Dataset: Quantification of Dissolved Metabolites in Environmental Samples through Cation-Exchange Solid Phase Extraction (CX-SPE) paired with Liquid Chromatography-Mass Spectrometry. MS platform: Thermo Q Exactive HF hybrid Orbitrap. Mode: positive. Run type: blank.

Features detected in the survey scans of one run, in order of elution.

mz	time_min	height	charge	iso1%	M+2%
170.081	6.70	3.4e4	-	-	-
579.278	6.70	2.0e4	-	-	-
506.206	6.72	4.1e4	-	-	-
382.201	6.73	2.9e4	-	-	-
370.075	6.73	2.2e4	-	-	-
246.145	6.73	2.1e4	-	-	-
152.107	6.73	1.9e4	-	-	-
312.144	6.73	1.7e4	-	-	-
140.107	6.73	1.6e4	-	-	-
207.124	6.73	1.6e4	-	-	-
222.149	6.75	2.1e4	-	-	-
182.118	6.75	1.9e4	-	-	-
149.060	6.75	1.8e4	-	-	-
328.202	6.75	1.8e4	-	-	-
268.155	6.75	1.6e4	-	-	-
170.129	6.75	1.6e4	-	-	-
568.565	6.76	3.3e4	-	-	-
234.186	6.76	1.9e4	-	-	-
105.045	6.78	1.1e5	-	-	-
425.178	6.78	5.5e4	-	-	-
290.073	6.78	3.0e4	-	-	-
562.613	6.78	3.0e4	-	-	-
158.118	6.78	2.7e4	-	-	-
153.066	6.78	2.4e4	-	-	-
112.062	6.78	2.2e4	-	-	-
178.108	6.78	2.0e4	-	-	-
473.043	6.78	2.0e4	-	-	-
126.055	6.78	1.8e4	-	-	-
308.197	6.78	1.8e4	-	-	-
167.045	6.78	1.7e4	-	-	-
680.061	6.80	5.4e4	-	-	-
505.222	6.80	5.1e4	1	33	-
468.973	6.80	3.9e4	-	-	-
354.337	6.80	2.9e4	-	-	-
229.199	6.80	2.6e4	-	-	-
261.955	6.80	2.6e4	-	-	-
243.134	6.80	1.9e4	-	-	-
154.086	6.81	2.6e4	-	-	-
105.034	6.81	1.9e4	-	-	-
115.051	6.81	1.9e4	-	-	-
317.171	6.81	1.8e4	-	-	-
94.053	6.81	1.6e4	-	-	-
257.152	6.83	1.2e5	-	-	-
202.017	6.83	6.7e4	-	-	-
674.109	6.83	4.6e4	1	48	-
646.175	6.83	2.9e4	-	-	-
123.081	6.83	2.7e4	-	-	-
368.050	6.83	2.4e4	-	-	-
224.092	6.83	2.3e4	-	-	-
101.108	6.83	2.3e4	-	-	-
392.192	6.83	2.3e4	-	-	-
173.071	6.83	2.0e4	-	-	-
258.243	6.83	1.8e4	-	-	-
163.123	6.83	1.8e4	-	-	-
658.078	6.83	1.8e4	-	-	-
424.187	6.84	1.2e5	-	-	-
336.148	6.84	6.4e4	-	-	-
446.991	6.84	4.4e4	-	-	-
431.287	6.84	2.3e4	-	-	-
122.060	6.84	2.2e4	-	-	-
285.974	6.84	2.2e4	-	-	-
421.233	6.84	2.1e4	-	-	-
120.056	6.84	2.0e4	-	-	-
90.056	6.84	1.9e4	-	-	-
227.259	6.86	2.2e4	-	-	-
168.066	6.86	2.2e4	-	-	-
430.019	6.86	1.9e4	-	-	-
539.228	6.87	2.0e4	-	-	-
235.108	6.87	1.8e4	-	-	-
137.046	6.89	4.3e4	-	-	-
168.029	6.89	2.7e4	-	-	-
556.661	6.90	3.6e4	-	-	-
148.112	6.90	2.2e4	-	-	-
61.068	6.90	2.2e4	-	-	-
668.157	6.92	9.2e4	-	-	-
132.102	6.92	8.7e4	-	-	-
91.042	6.94	2.0e4	-	-	-
167.045	6.94	1.8e4	-	-	-
194.129	6.95	3.5e4	-	-	-
244.119	6.95	3.3e4	-	-	-
109.102	6.95	2.2e4	-	-	-
161.096	6.95	2.1e4	-	-	-
662.205	6.95	2.1e4	-	-	-
103.956	6.95	2.0e4	-	-	-
139.087	6.97	1.4e5	-	-	-
175.098	6.97	1.4e5	-	-	-
184.108	6.97	1.3e5	-	-	-
108.056	6.97	1.2e5	-	-	-
114.067	6.97	1.2e5	-	-	-
177.114	6.97	1.2e5	-	-	-
117.103	6.97	1.2e5	-	-	-
143.118	6.97	1.2e5	-	-	-
113.083	6.97	1.1e5	-	-	-
195.124	6.97	1.1e5	-	-	-
157.097	6.97	1.1e5	-	-	-
141.102	6.97	1.1e5	-	-	-
143.082	6.97	1.1e5	-	-	-
207.124	6.97	1.1e5	-	-	-
170.129	6.97	1.1e5	-	-	-
134.071	6.97	1.0e5	-	-	-
